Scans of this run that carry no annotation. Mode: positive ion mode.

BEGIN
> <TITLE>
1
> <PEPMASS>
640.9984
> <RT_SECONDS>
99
Peak;mz;Intensity
1;347.8518;62
2;453.0107;57
3;453.9820;91
4;455.9751;53
5;517.9912;79
6;532.6472;264
7;540.0047;110
8;601.8604;55
9;602.0244;1000
10;603.0048;243
11;637.9764;53
END

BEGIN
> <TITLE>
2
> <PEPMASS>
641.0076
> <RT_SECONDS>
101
Peak;mz;Intensity
1;167.0173;83
2;300.9999;61
3;477.9909;60
4;518.0073;140
5;540.0031;132
6;561.9684;64
7;582.0026;138
8;601.9366;133
9;602.0283;1000
10;603.0325;172
11;622.0272;83
12;637.9503;76
13;641.0045;259
END

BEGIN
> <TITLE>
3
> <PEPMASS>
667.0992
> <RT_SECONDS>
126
Peak;mz;Intensity
1;333.9524;31
2;540.0024;121
3;541.0142;37
4;602.0228;69
5;603.0504;37
6;622.0272;1000
7;623.0236;112
END

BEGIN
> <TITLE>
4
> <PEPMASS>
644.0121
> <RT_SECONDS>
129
Peak;mz;Intensity
1;309.9502;80
2;376.8154;71
3;455.9871;81
4;460.9986;74
5;538.0092;82
6;540.0109;101
7;541.0139;78
8;582.0140;102
9;602.0243;1000
10;603.0295;231
11;619.9468;113
12;637.9718;120
13;639.9740;114
14;644.0119;497
END

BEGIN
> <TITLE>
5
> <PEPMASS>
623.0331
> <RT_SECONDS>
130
Peak;mz;Intensity
1;289.9438;55
2;331.9535;110
3;351.9595;89
4;393.9691;192
5;413.9764;124
6;415.9713;142
7;455.9870;212
8;457.9819;50
9;475.9936;197
10;477.9885;378
11;540.0065;939
12;541.0094;126
13;558.0164;308
14;623.0334;1000
END

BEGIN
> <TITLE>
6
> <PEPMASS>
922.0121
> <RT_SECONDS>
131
Peak;mz;Intensity
1;246.0825;19
2;268.9933;26
3;292.9079;29
4;303.1695;22
5;566.9317;20
6;602.0177;18
7;622.0169;23
8;622.0535;31
9;645.0295;18
10;677.9775;28
11;697.9113;21
12;702.0507;18
13;922.0252;1000
END

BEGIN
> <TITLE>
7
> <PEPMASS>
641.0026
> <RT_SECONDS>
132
Peak;mz;Intensity
1;120.9800;40
2;270.9886;49
3;455.9849;90
4;518.0049;41
5;520.9933;38
6;540.0096;100
7;562.0056;49
8;582.0128;61
9;601.9669;82
10;602.0234;1000
11;603.0311;115
12;604.0175;49
13;620.9161;44
14;637.9705;85
END

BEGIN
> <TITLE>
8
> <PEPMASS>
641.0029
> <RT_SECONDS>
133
Peak;mz;Intensity
1;326.1223;58
2;449.8810;54
3;490.8974;57
4;502.0041;65
5;527.7137;65
6;540.0175;88
7;582.0154;85
8;582.0512;98
9;601.8625;80
10;602.0328;1000
11;602.9811;107
12;603.0450;216
13;604.0456;96
14;622.0217;57
END

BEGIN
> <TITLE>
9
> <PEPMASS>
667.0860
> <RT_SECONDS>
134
Peak;mz;Intensity
1;152.0650;47
2;225.9350;44
3;383.0379;48
4;415.9629;56
5;475.9937;50
6;477.9876;63
7;540.0014;195
8;557.9926;90
9;602.0263;112
10;621.9349;52
11;622.0287;1000
12;623.0275;229
13;633.7648;52
14;640.9805;47
END

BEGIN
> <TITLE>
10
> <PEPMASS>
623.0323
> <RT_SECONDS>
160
Peak;mz;Intensity
1;289.9429;73
2;331.9529;113
3;351.9593;81
4;393.9703;212
5;413.9763;141
6;415.9720;138
7;455.9863;211
8;457.9820;64
9;475.9934;221
10;477.9893;374
11;540.0064;1000
12;541.0084;120
13;558.0158;312
14;623.0329;834
END

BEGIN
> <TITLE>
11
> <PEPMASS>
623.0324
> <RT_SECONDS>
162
Peak;mz;Intensity
1;289.9419;70
2;331.9534;117
3;351.9596;98
4;393.9705;215
5;413.9754;144
6;415.9714;145
7;455.9867;214
8;457.9822;61
9;475.9939;230
10;477.9891;395
11;540.0070;1000
12;541.0090;134
13;558.0161;351
14;623.0324;878
END

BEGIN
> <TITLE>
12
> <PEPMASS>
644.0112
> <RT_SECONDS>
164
Peak;mz;Intensity
1;144.0072;71
2;260.9303;77
3;282.9720;82
4;459.9645;72
5;517.9988;75
6;541.9980;81
7;581.9631;83
8;582.0222;283
9;602.0256;1000
10;603.0380;91
11;604.0272;88
12;621.9890;85
13;639.9714;76
14;644.0140;779
END

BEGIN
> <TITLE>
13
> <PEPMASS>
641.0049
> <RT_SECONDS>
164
Peak;mz;Intensity
1;125.9942;56
2;311.9607;61
3;334.9691;53
4;455.9951;159
5;518.0074;119
6;540.0018;133
7;582.0214;120
8;601.8684;61
9;601.9375;77
10;601.9689;104
11;602.0244;1000
12;603.0242;256
13;622.0240;56
14;637.9855;117
END

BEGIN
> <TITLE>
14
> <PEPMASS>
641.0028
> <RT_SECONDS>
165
Peak;mz;Intensity
1;226.9758;33
2;275.9814;31
3;340.9648;33
4;393.9296;35
5;484.1550;39
6;501.6816;35
7;539.9985;82
8;559.0152;44
9;582.0119;70
10;602.0204;1000
11;603.0221;142
12;604.0267;57
13;622.0444;36
14;640.9970;82
END

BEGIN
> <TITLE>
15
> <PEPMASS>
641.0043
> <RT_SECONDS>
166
Peak;mz;Intensity
1;352.0114;36
2;475.9772;36
3;518.0100;42
4;540.0106;56
5;567.1072;45
6;582.0159;82
7;601.8598;38
8;602.0295;1000
9;603.0394;111
10;603.9913;36
11;619.9634;36
12;622.0470;36
13;638.3754;39
14;641.0079;39
END

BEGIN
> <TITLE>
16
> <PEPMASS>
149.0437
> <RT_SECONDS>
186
Peak;mz;Intensity
1;105.0303;237
2;105.0463;280
3;115.0025;340
4;116.0029;177
5;133.0149;1000
6;134.0149;737
7;136.9781;270
END

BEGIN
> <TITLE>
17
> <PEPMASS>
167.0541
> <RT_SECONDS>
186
Peak;mz;Intensity
1;96.9999;228
2;115.0052;346
3;115.9507;259
4;132.0157;262
5;133.0144;601
6;149.0417;342
7;150.1082;259
8;150.9694;228
9;151.0200;1000
10;151.0435;365
11;152.0304;232
12;156.0163;259
13;156.9908;354
14;167.0556;430
END

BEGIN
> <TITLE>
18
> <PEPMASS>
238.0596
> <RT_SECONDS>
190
Peak;mz;Intensity
1;98.9765;190
2;116.9905;72
3;117.0463;100
4;136.9919;73
5;153.0075;50
6;159.0652;1000
7;160.0679;175
8;173.0599;63
9;181.0458;173
10;181.0848;65
11;187.0186;54
12;195.0208;109
13;207.1445;79
14;215.0224;69
END

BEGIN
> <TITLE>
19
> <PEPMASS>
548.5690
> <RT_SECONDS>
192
Peak;mz;Intensity
1;136.0742;60
2;156.1011;40
3;159.0651;1000
4;160.0693;85
5;186.0861;42
6;188.1104;39
7;262.9207;44
8;300.9003;37
9;302.7005;39
10;317.0536;99
11;440.5321;38
12;473.7951;49
13;494.0102;102
14;546.6282;39
END

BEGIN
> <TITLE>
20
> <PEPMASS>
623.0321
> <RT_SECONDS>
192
Peak;mz;Intensity
1;289.9422;75
2;331.9511;144
3;351.9579;90
4;393.9675;217
5;413.9755;159
6;415.9700;154
7;455.9850;225
8;457.9819;70
9;475.9915;229
10;477.9876;393
11;540.0040;1000
12;541.0061;119
13;558.0149;310
14;623.0292;848
END

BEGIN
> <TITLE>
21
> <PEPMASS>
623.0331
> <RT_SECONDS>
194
Peak;mz;Intensity
1;289.9401;72
2;331.9502;131
3;351.9565;72
4;393.9688;249
5;413.9745;125
6;415.9697;145
7;455.9840;218
8;457.9807;78
9;475.9907;247
10;477.9872;420
11;540.0042;1000
12;541.0078;113
13;558.0160;350
14;623.0306;865
END

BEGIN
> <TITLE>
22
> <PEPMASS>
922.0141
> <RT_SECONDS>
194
Peak;mz;Intensity
1;159.0674;84
2;241.0682;106
3;302.8879;31
4;379.7412;28
5;493.8561;31
6;567.1853;28
7;629.9647;33
8;630.8550;27
9;651.8215;28
10;795.5382;31
11;830.3953;33
12;918.0510;31
13;920.3704;36
14;922.0143;1000
END

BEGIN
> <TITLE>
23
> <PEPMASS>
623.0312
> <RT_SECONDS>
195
Peak;mz;Intensity
1;289.9396;64
2;331.9494;108
3;351.9546;87
4;393.9663;208
5;413.9717;127
6;415.9676;160
7;455.9838;198
8;457.9785;73
9;475.9886;239
10;477.9854;374
11;540.0020;1000
12;541.0067;125
13;558.0124;330
14;623.0297;944
END

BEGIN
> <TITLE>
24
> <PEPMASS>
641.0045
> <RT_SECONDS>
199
Peak;mz;Intensity
1;102.0545;87
2;156.1001;271
3;159.0633;124
4;287.1992;86
5;325.6953;98
6;532.3314;94
7;540.0086;155
8;582.0303;91
9;597.0002;104
10;602.0233;1000
11;603.0308;104
12;603.0567;113
13;622.0123;113
14;641.0015;87
END

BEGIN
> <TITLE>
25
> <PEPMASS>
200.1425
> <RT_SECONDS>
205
Peak;mz;Intensity
1;119.0699;38
2;143.0688;112
3;144.0812;29
4;157.0870;174
5;158.0597;36
6;158.0936;57
7;168.0844;50
8;170.0955;964
9;171.1010;660
10;172.1087;116
11;173.1226;33
12;175.0639;118
13;184.1117;51
14;200.1428;1000
END

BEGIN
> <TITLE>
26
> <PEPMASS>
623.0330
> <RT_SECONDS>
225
Peak;mz;Intensity
1;291.9367;53
2;331.9501;106
3;351.9572;83
4;393.9686;231
5;413.9746;150
6;415.9707;129
7;455.9865;202
8;475.9900;247
9;477.9879;378
10;540.0049;1000
11;541.0071;125
12;558.0148;359
13;559.0158;56
14;623.0304;893
END

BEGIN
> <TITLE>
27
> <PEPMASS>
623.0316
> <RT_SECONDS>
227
Peak;mz;Intensity
1;269.9363;62
2;289.9419;87
3;331.9526;142
4;351.9583;98
5;393.9711;270
6;413.9761;165
7;415.9711;161
8;455.9877;217
9;475.9935;235
10;477.9888;424
11;540.0060;1000
12;541.0107;109
13;558.0187;340
14;623.0331;989
END

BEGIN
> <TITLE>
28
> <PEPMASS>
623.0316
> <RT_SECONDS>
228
Peak;mz;Intensity
1;289.9420;66
2;331.9510;126
3;351.9582;88
4;393.9702;208
5;413.9758;160
6;415.9721;140
7;455.9861;188
8;457.9815;73
9;475.9923;232
10;477.9884;409
11;540.0051;1000
12;541.0089;116
13;558.0149;337
14;623.0319;843
END

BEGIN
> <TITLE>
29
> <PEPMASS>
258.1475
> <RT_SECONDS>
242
Peak;mz;Intensity
1;115.0757;60
2;117.9577;56
3;199.8528;50
4;215.0948;427
5;216.0942;211
6;242.0842;47
7;254.9251;46
8;258.1475;1000
END

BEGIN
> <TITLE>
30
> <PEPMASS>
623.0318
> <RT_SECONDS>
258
Peak;mz;Intensity
1;289.9407;65
2;331.9529;116
3;351.9576;83
4;393.9691;212
5;413.9754;149
6;415.9708;137
7;455.9861;197
8;457.9827;90
9;475.9918;215
10;477.9870;377
11;540.0047;1000
12;541.0078;113
13;558.0154;361
14;623.0309;910
END

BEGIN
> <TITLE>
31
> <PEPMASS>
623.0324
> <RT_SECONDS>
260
Peak;mz;Intensity
1;289.9440;64
2;331.9532;122
3;351.9584;95
4;393.9696;213
5;413.9766;170
6;415.9705;139
7;455.9879;185
8;457.9821;69
9;475.9935;250
10;477.9901;377
11;540.0059;1000
12;541.0097;127
13;558.0176;330
14;623.0331;840
END

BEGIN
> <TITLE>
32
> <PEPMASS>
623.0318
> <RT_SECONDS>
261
Peak;mz;Intensity
1;289.9438;69
2;331.9532;131
3;351.9604;76
4;393.9696;259
5;413.9758;156
6;415.9725;138
7;455.9878;208
8;457.9832;70
9;475.9951;209
10;477.9894;379
11;540.0074;1000
12;541.0074;113
13;558.0173;347
14;623.0330;826
END

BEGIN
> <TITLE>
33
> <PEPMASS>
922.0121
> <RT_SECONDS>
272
Peak;mz;Intensity
1;216.1514;34
2;233.1340;28
3;264.1641;35
4;399.8155;34
5;530.6767;27
6;565.9808;35
7;622.0236;67
8;703.5926;29
9;707.0892;28
10;752.4886;28
11;789.9874;38
12;878.1727;49
13;891.1030;33
14;922.0146;1000
END

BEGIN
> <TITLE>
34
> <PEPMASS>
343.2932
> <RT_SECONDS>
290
Peak;mz;Intensity
1;98.9770;40
2;151.0360;31
3;169.0194;41
4;183.1551;58
5;183.1725;113
6;237.0965;43
7;240.2303;1000
8;241.2376;146
9;271.1019;30
10;323.1136;35
END

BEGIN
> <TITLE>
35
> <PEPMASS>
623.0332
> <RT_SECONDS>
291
Peak;mz;Intensity
1;289.9425;85
2;331.9504;165
3;351.9594;108
4;393.9704;238
5;413.9747;163
6;415.9721;170
7;455.9821;223
8;457.9815;68
9;475.9918;270
10;477.9868;380
11;540.0049;1000
12;541.0077;111
13;558.0162;330
14;623.0321;872
END

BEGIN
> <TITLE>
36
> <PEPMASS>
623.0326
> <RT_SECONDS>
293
Peak;mz;Intensity
1;289.9429;63
2;331.9530;108
3;351.9594;68
4;393.9708;187
5;413.9753;146
6;415.9731;132
7;455.9879;184
8;457.9825;63
9;475.9927;213
10;477.9902;400
11;540.0057;979
12;541.0044;111
13;558.0178;267
14;623.0337;1000
END

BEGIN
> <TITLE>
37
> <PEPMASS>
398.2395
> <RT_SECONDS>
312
Peak;mz;Intensity
1;115.9605;762
2;133.9692;1000
3;153.9919;459
4;179.1497;664
5;180.0592;623
6;209.0522;459
7;214.9967;434
8;222.9644;500
9;233.0172;582
10;265.9641;574
11;283.1481;574
12;287.9439;434
13;314.9441;574
14;331.9598;533
END

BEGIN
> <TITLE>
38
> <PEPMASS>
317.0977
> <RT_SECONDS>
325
Peak;mz;Intensity
1;109.0669;50
2;113.0221;43
3;124.0271;44
4;132.9981;52
5;149.0229;109
6;150.0151;44
7;184.1332;46
8;199.0374;47
9;220.9616;60
10;247.0894;46
11;261.0403;92
12;261.0851;65
13;296.9973;45
14;317.1023;1000
END

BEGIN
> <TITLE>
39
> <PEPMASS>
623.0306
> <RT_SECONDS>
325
Peak;mz;Intensity
1;331.9492;109
2;351.9562;79
3;393.9681;203
4;413.9739;128
5;415.9688;152
6;455.9838;190
7;457.9809;75
8;475.9889;207
9;477.9862;368
10;478.9822;75
11;540.0024;1000
12;541.0049;124
13;558.0139;327
14;623.0302;912
END

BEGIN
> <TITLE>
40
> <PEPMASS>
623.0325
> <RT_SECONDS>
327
Peak;mz;Intensity
1;289.9416;67
2;331.9519;137
3;351.9570;115
4;373.9623;58
5;393.9674;212
6;413.9730;131
7;415.9701;138
8;455.9853;173
9;475.9923;232
10;477.9884;395
11;540.0043;1000
12;541.0082;131
13;558.0134;333
14;623.0286;837
END

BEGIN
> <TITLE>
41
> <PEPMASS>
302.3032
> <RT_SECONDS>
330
Peak;mz;Intensity
1;102.0947;54
2;105.0728;32
3;106.0843;26
4;130.1549;22
5;159.1161;33
6;161.0970;32
7;200.0430;22
8;231.0164;21
9;240.2709;26
10;258.2750;64
11;284.2921;154
12;285.2956;76
13;302.3040;1000
END

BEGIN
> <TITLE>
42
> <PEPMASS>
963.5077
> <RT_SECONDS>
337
Peak;mz;Intensity
1;98.9665;41
2;110.1064;51
3;136.0840;52
4;167.1003;55
5;169.0317;52
6;195.1015;39
7;331.1998;46
8;393.2533;46
9;461.2485;58
10;574.0280;36
11;587.0372;39
12;778.9938;42
13;945.5289;44
14;963.5076;1000
END

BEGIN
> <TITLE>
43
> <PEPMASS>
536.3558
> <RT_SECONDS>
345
Peak;mz;Intensity
1;104.1070;1000
2;105.1095;45
3;132.1015;193
4;252.1427;42
5;255.0910;41
6;264.9772;56
7;335.9451;51
8;367.1245;51
9;394.0958;52
10;492.3645;74
11;536.3551;723
END

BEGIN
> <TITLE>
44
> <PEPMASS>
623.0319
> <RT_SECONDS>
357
Peak;mz;Intensity
1;289.9425;98
2;331.9515;197
3;351.9609;120
4;353.9534;75
5;393.9675;267
6;413.9749;173
7;415.9713;175
8;455.9857;245
9;475.9920;321
10;477.9875;427
11;540.0036;1000
12;541.0072;153
13;558.0137;368
14;623.0251;745
END

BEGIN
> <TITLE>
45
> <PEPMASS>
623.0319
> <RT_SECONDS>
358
Peak;mz;Intensity
1;290.9268;56
2;331.9533;139
3;351.9584;108
4;393.9697;280
5;413.9742;152
6;415.9717;131
7;455.9857;206
8;457.9861;66
9;475.9919;242
10;477.9908;375
11;540.0062;1000
12;541.0121;107
13;558.0185;316
14;623.0320;747
END

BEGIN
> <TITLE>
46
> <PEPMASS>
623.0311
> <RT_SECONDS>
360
Peak;mz;Intensity
1;289.9435;77
2;331.9525;113
3;351.9597;69
4;393.9708;204
5;413.9791;134
6;415.9724;112
7;455.9876;196
8;457.9849;70
9;475.9933;231
10;477.9901;399
11;540.0065;1000
12;541.0077;116
13;558.0157;293
14;623.0325;955
END

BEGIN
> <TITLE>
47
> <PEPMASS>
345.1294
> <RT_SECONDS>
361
Peak;mz;Intensity
1;149.0218;930
2;150.0255;105
3;245.0773;124
4;303.0827;1000
5;304.0847;129
6;345.1325;311
END

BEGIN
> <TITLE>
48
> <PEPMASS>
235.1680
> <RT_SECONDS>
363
Peak;mz;Intensity
1;107.0875;40
2;123.0449;59
3;179.1057;1000
4;180.1106;113
5;219.1344;59
6;235.1675;738
END

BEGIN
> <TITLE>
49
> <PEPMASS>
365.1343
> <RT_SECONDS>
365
Peak;mz;Intensity
1;105.0320;101
2;106.0338;77
3;117.0716;67
4;133.9881;55
5;163.1533;67
6;275.1277;74
7;278.1009;66
8;290.1235;57
9;365.1371;1000
END

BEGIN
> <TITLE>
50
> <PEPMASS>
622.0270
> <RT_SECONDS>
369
Peak;mz;Intensity
1;289.9430;15
2;331.9543;26
3;351.9580;17
4;393.9694;45
5;413.9768;30
6;415.9711;26
7;455.9866;40
8;457.9841;15
9;475.9936;40
10;477.9904;76
11;540.0063;172
12;541.0099;22
13;558.0178;60
14;622.0297;1000
END

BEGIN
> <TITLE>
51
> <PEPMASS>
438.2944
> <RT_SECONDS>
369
Peak;mz;Intensity
1;266.2841;1000
2;267.2880;149
3;268.2914;38
4;284.2945;182
5;285.2961;38
6;438.2963;36
END

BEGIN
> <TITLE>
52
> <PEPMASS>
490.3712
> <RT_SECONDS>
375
Peak;mz;Intensity
1;104.1061;1000
2;105.1109;38
3;131.0864;31
4;132.1010;394
5;134.1106;37
6;165.0856;31
7;169.0986;31
8;175.0349;32
9;201.0822;30
10;216.9815;31
11;313.2702;36
12;365.1332;50
13;490.3720;913
END

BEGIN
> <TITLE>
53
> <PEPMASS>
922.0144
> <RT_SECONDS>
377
Peak;mz;Intensity
1;134.9705;46
2;177.0885;52
3;184.0758;85
4;204.0780;45
5;315.0967;45
6;339.2467;61
7;365.1332;128
8;436.0803;47
9;477.8282;47
10;922.0167;1000
END

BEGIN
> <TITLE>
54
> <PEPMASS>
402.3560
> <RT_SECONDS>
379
Peak;mz;Intensity
1;133.9685;112
2;164.0097;41
3;177.0214;45
4;201.1264;47
5;247.8801;59
6;248.9024;43
7;249.8615;41
8;270.9798;42
9;283.2614;1000
10;284.2646;205
11;285.2680;43
12;306.9952;44
13;331.9611;58
14;333.9382;41
END

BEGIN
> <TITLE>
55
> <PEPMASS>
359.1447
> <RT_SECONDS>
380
Peak;mz;Intensity
1;104.1102;22
2;105.0314;39
3;119.0644;24
4;120.0144;27
5;149.0252;86
6;151.0244;22
7;163.0782;27
8;193.1150;18
9;203.9645;21
10;239.0706;21
11;245.0840;29
12;303.0799;182
13;304.0939;42
14;359.1440;1000
END

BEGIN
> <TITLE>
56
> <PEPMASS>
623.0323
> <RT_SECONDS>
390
Peak;mz;Intensity
1;287.9465;62
2;289.9424;85
3;331.9522;97
4;351.9579;80
5;393.9699;231
6;413.9772;160
7;415.9707;155
8;455.9870;211
9;475.9937;226
10;477.9890;423
11;540.0073;1000
12;541.0090;122
13;558.0180;339
14;623.0320;827
END

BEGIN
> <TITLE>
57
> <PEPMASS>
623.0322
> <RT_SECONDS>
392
Peak;mz;Intensity
1;289.9417;91
2;331.9545;127
3;351.9599;102
4;353.9566;70
5;393.9690;275
6;413.9742;177
7;415.9715;184
8;455.9846;229
9;475.9915;258
10;477.9886;438
11;540.0048;1000
12;541.0114;112
13;558.0165;398
14;623.0320;895
END

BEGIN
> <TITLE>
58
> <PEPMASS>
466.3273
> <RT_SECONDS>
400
Peak;mz;Intensity
1;98.9882;38
2;155.0096;50
3;294.2672;46
4;294.3133;1000
5;295.3185;230
6;312.3276;156
7;313.3303;38
8;466.3285;41
END

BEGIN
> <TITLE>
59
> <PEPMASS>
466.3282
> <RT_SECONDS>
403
Peak;mz;Intensity
1;98.9851;49
2;127.0861;38
3;155.0130;48
4;294.3137;1000
5;295.2794;31
6;295.3180;171
7;296.3249;45
8;312.3232;130
9;317.2028;34
10;392.2917;31
11;419.1650;32
12;448.3181;45
13;449.3318;30
14;466.3324;32
END

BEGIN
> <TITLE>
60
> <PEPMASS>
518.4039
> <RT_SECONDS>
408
Peak;mz;Intensity
1;104.1078;1000
2;105.1132;86
3;107.0918;52
4;132.0983;94
5;133.1040;82
6;164.9232;40
7;191.1424;57
8;219.1097;55
9;231.0543;44
10;277.1804;44
11;356.3206;40
12;495.3125;51
13;518.4037;610
END

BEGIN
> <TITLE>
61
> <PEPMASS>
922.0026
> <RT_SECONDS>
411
Peak;mz;Intensity
1;184.0679;46
2;191.0731;102
3;211.1190;51
4;253.1989;50
5;297.1999;43
6;301.1364;92
7;311.0555;55
8;325.1078;46
9;459.2415;48
10;477.2771;43
11;501.0244;47
12;521.1424;44
13;644.0228;68
14;922.0129;1000
END

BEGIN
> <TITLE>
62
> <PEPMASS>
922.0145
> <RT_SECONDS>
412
Peak;mz;Intensity
1;149.0177;82
2;184.0679;81
3;301.1418;210
4;302.1420;86
5;449.7508;66
6;453.2211;55
7;569.0047;53
8;644.0098;55
9;778.4570;53
10;789.9855;64
11;922.0123;1000
END

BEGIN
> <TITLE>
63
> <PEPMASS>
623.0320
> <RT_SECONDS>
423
Peak;mz;Intensity
1;125.9908;56
2;289.9411;66
3;331.9535;141
4;351.9583;101
5;393.9710;211
6;413.9769;177
7;415.9732;122
8;455.9867;241
9;475.9928;299
10;477.9892;430
11;540.0050;986
12;541.0067;105
13;558.0175;354
14;623.0328;1000
END

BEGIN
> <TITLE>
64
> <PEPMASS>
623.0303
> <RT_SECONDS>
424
Peak;mz;Intensity
1;269.9353;72
2;289.9383;89
3;331.9520;186
4;351.9574;107
5;393.9676;292
6;413.9754;152
7;415.9679;172
8;455.9829;222
9;475.9910;247
10;477.9866;403
11;540.0033;1000
12;541.0023;137
13;558.0103;342
14;623.0255;856
END

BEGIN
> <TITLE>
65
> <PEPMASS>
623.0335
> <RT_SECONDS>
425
Peak;mz;Intensity
1;331.9504;173
2;351.9607;95
3;353.9527;75
4;393.9686;286
5;413.9753;168
6;415.9731;159
7;455.9880;234
8;457.9823;81
9;475.9924;265
10;477.9887;444
11;540.0047;1000
12;541.0058;123
13;558.0161;363
14;623.0315;885
END

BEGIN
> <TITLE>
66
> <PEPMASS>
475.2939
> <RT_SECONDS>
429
Peak;mz;Intensity
1;115.9441;41
2;121.0104;36
3;147.1129;33
4;251.0463;1000
5;252.0522;144
6;307.1092;651
7;308.1112;167
8;363.1680;336
9;364.1746;96
10;419.2320;53
END

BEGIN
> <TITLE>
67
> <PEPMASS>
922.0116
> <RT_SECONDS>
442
Peak;mz;Intensity
1;158.9604;48
2;175.9874;46
3;184.0650;50
4;301.1581;63
5;341.3121;52
6;438.7962;47
7;467.8651;50
8;475.2070;48
9;525.7227;58
10;677.9783;73
11;789.8457;47
12;794.0396;48
13;804.9587;54
14;922.0126;1000
END

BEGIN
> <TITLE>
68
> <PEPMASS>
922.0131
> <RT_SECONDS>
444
Peak;mz;Intensity
1;141.0933;54
2;182.9900;63
3;191.0359;59
4;223.1002;54
5;242.1260;70
6;301.1532;85
7;305.2660;63
8;308.7549;51
9;319.2050;62
10;327.2700;55
11;421.0808;61
12;620.8324;52
13;789.9916;90
14;922.0051;1000
END

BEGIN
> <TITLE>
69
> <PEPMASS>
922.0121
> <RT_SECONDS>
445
Peak;mz;Intensity
1;155.0656;66
2;190.9984;51
3;197.1164;54
4;290.1209;55
5;301.1396;74
6;361.2910;50
7;371.2384;52
8;389.9178;50
9;425.2806;51
10;440.8936;56
11;486.2142;50
12;922.0114;1000
END

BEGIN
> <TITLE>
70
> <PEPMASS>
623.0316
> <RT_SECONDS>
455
Peak;mz;Intensity
1;289.9445;70
2;331.9512;132
3;351.9572;86
4;393.9679;205
5;413.9756;148
6;415.9696;113
7;455.9868;205
8;457.9854;72
9;475.9919;246
10;477.9890;377
11;540.0060;1000
12;541.0068;119
13;558.0156;325
14;623.0321;826
END

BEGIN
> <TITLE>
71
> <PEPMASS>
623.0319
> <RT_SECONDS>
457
Peak;mz;Intensity
1;289.9416;77
2;331.9531;138
3;351.9602;84
4;393.9699;256
5;413.9784;163
6;415.9703;154
7;455.9870;242
8;457.9804;83
9;475.9941;285
10;477.9884;415
11;540.0046;1000
12;541.0067;103
13;558.0139;381
14;623.0316;906
END

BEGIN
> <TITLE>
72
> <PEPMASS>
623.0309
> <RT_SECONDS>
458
Peak;mz;Intensity
1;287.9445;78
2;331.9545;160
3;351.9585;113
4;393.9684;272
5;413.9730;177
6;415.9691;158
7;455.9871;232
8;457.9804;98
9;475.9938;244
10;477.9858;429
11;540.0040;1000
12;541.0060;134
13;558.0156;341
14;623.0308;791
END

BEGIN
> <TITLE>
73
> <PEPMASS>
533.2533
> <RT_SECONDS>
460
Peak;mz;Intensity
1;177.0004;66
2;353.2568;60
3;461.2080;71
4;471.2512;84
5;489.2445;97
6;500.2152;131
7;501.2193;65
8;505.2619;123
9;506.2489;61
10;515.2392;1000
11;516.2447;362
12;531.3305;66
13;531.4058;61
14;533.2532;900
END

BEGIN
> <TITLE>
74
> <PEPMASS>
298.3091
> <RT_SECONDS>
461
Peak;mz;Intensity
1;103.0785;15
2;117.0910;15
3;127.1532;14
4;149.1348;12
5;159.1247;13
6;172.1692;215
7;186.1812;16
8;187.1712;26
9;188.1517;12
10;200.1998;18
11;219.2097;17
12;257.2460;53
13;258.2517;16
14;298.3092;1000
END

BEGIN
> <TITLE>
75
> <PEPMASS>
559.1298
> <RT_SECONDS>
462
Peak;mz;Intensity
1;224.0689;58
2;225.0550;113
3;226.0422;69
4;270.9945;50
5;285.0099;45
6;286.0158;83
7;286.9109;47
8;287.0093;71
9;301.0581;107
10;356.0647;50
11;357.0740;69
12;358.0751;71
13;375.0803;77
14;559.1294;1000
END

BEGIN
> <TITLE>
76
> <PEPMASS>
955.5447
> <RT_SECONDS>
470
Peak;mz;Intensity
1;131.0841;99
2;183.0751;61
3;203.1440;57
4;223.1454;55
5;253.0795;55
6;307.2173;59
7;459.0247;60
8;679.3092;69
9;679.3525;124
10;680.3497;58
11;705.2352;56
12;714.0571;60
13;794.5070;79
14;955.5361;1000
END

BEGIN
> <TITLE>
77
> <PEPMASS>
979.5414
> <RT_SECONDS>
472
Peak;mz;Intensity
1;331.2252;12
2;359.2596;14
3;405.1357;20
4;515.2615;11
5;543.3014;7
6;677.3150;101
7;678.3208;45
8;679.3337;7
9;705.3448;73
10;706.3501;26
11;707.3513;8
12;817.4838;16
13;818.4890;15
14;979.5428;1000
END

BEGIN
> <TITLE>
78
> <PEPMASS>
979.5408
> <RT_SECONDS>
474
Peak;mz;Intensity
1;285.2209;8
2;331.2271;19
3;332.2298;10
4;359.2536;10
5;405.1340;21
6;515.2594;9
7;677.3139;96
8;678.3210;41
9;679.3253;10
10;705.3464;72
11;706.3492;37
12;817.4821;20
13;818.4794;10
14;979.5419;1000
END

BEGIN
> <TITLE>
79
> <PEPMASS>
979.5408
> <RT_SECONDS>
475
Peak;mz;Intensity
1;121.1023;17
2;331.2332;15
3;347.0887;41
4;359.2589;24
5;405.1339;25
6;515.2652;15
7;543.3040;18
8;677.3179;139
9;678.3232;53
10;679.3235;15
11;705.3492;126
12;706.3528;46
13;818.4807;21
14;979.5425;1000
END

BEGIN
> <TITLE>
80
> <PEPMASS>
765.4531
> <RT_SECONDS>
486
Peak;mz;Intensity
1;97.0260;47
2;119.0852;45
3;128.0315;44
4;184.0723;871
5;185.0770;128
6;243.0865;97
7;327.2044;51
8;331.2201;54
9;469.2346;60
10;491.2555;271
11;492.2776;97
12;515.2602;289
13;516.2629;127
14;765.4554;1000
END

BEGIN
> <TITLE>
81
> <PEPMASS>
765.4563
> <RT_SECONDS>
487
Peak;mz;Intensity
1;184.0682;1000
2;185.0724;117
3;240.1650;50
4;244.8380;58
5;271.2315;50
6;299.9840;55
7;342.7551;60
8;349.7877;59
9;405.7325;57
10;488.7440;55
11;491.2528;59
12;515.2557;132
13;517.2348;61
14;641.7238;52
END

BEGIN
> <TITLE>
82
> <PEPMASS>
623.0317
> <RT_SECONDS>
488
Peak;mz;Intensity
1;289.9425;90
2;331.9529;151
3;351.9594;81
4;373.9671;76
5;393.9685;262
6;413.9760;205
7;415.9722;137
8;455.9862;215
9;475.9926;263
10;477.9877;398
11;540.0059;1000
12;541.0095;119
13;558.0163;370
14;623.0311;842
END

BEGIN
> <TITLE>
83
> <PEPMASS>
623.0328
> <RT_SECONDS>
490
Peak;mz;Intensity
1;289.9446;74
2;331.9564;173
3;333.9495;66
4;351.9630;70
5;393.9728;233
6;413.9800;120
7;415.9740;186
8;455.9918;226
9;475.9965;239
10;477.9938;434
11;540.0128;1000
12;541.0181;102
13;558.0242;328
14;623.0387;794
END

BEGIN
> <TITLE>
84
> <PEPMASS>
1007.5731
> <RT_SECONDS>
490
Peak;mz;Intensity
1;119.0804;24
2;129.0716;27
3;176.0292;27
4;201.1713;41
5;225.0427;25
6;314.1783;24
7;347.0966;27
8;360.2528;43
9;365.1121;58
10;705.3525;124
11;706.3562;65
12;808.5610;25
13;845.5096;67
14;1007.5759;1000
END

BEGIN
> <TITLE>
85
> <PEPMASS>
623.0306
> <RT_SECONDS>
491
Peak;mz;Intensity
1;289.9426;83
2;329.9557;78
3;331.9503;131
4;351.9599;113
5;393.9690;332
6;413.9767;188
7;415.9702;264
8;455.9855;216
9;475.9925;276
10;477.9856;492
11;540.0060;1000
12;541.0092;142
13;558.0184;427
14;623.0303;932
END

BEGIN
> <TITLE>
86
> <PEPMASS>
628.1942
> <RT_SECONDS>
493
Peak;mz;Intensity
1;167.0545;210
2;223.0629;971
3;224.0627;259
4;225.0397;693
5;227.0346;188
6;267.0009;191
7;285.0103;477
8;299.0602;1000
9;301.0536;174
10;355.0663;807
11;356.0670;333
12;357.0694;184
13;359.0297;313
14;360.0316;191
END

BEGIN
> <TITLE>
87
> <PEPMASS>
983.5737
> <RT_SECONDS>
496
Peak;mz;Intensity
1;184.0642;56
2;243.2040;62
3;302.8092;58
4;362.7614;59
5;365.1039;56
6;383.1754;55
7;393.0049;71
8;679.3253;69
9;681.3521;182
10;682.3378;125
11;705.3390;110
12;980.5527;85
13;981.5681;98
14;983.5640;1000
END

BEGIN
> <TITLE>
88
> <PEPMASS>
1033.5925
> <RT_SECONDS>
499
Peak;mz;Intensity
1;173.2113;16
2;201.1577;17
3;293.2319;19
4;359.2571;19
5;385.2662;69
6;403.1166;16
7;705.3442;89
8;706.3459;24
9;731.2906;23
10;731.3469;136
11;732.3536;47
12;793.4885;28
13;871.5441;18
14;1033.5829;1000
END

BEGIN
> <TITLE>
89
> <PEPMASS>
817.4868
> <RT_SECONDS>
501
Peak;mz;Intensity
1;119.0854;12
2;127.0395;12
3;131.0872;9
4;243.0857;42
5;331.2286;12
6;359.2524;17
7;515.2590;245
8;516.2642;85
9;517.2659;18
10;543.2928;216
11;544.2977;65
12;545.3006;17
13;655.4378;10
14;817.4864;1000
END

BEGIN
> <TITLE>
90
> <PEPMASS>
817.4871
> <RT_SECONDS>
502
Peak;mz;Intensity
1;243.0839;46
2;331.2241;10
3;359.2567;15
4;515.2601;287
5;516.2628;76
6;517.2664;19
7;543.2930;223
8;544.2963;70
9;545.3013;20
10;817.4861;1000
END

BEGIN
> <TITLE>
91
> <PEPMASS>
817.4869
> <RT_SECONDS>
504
Peak;mz;Intensity
1;97.0322;46
2;119.0805;28
3;121.0871;19
4;184.0733;34
5;185.0386;23
6;243.0862;47
7;267.2162;19
8;331.2293;22
9;515.2592;302
10;516.2653;84
11;517.2675;35
12;543.2911;264
13;544.2944;108
14;817.4858;1000
END

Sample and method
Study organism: Coral
MS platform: Q Exactive
Study: Coral Organelles
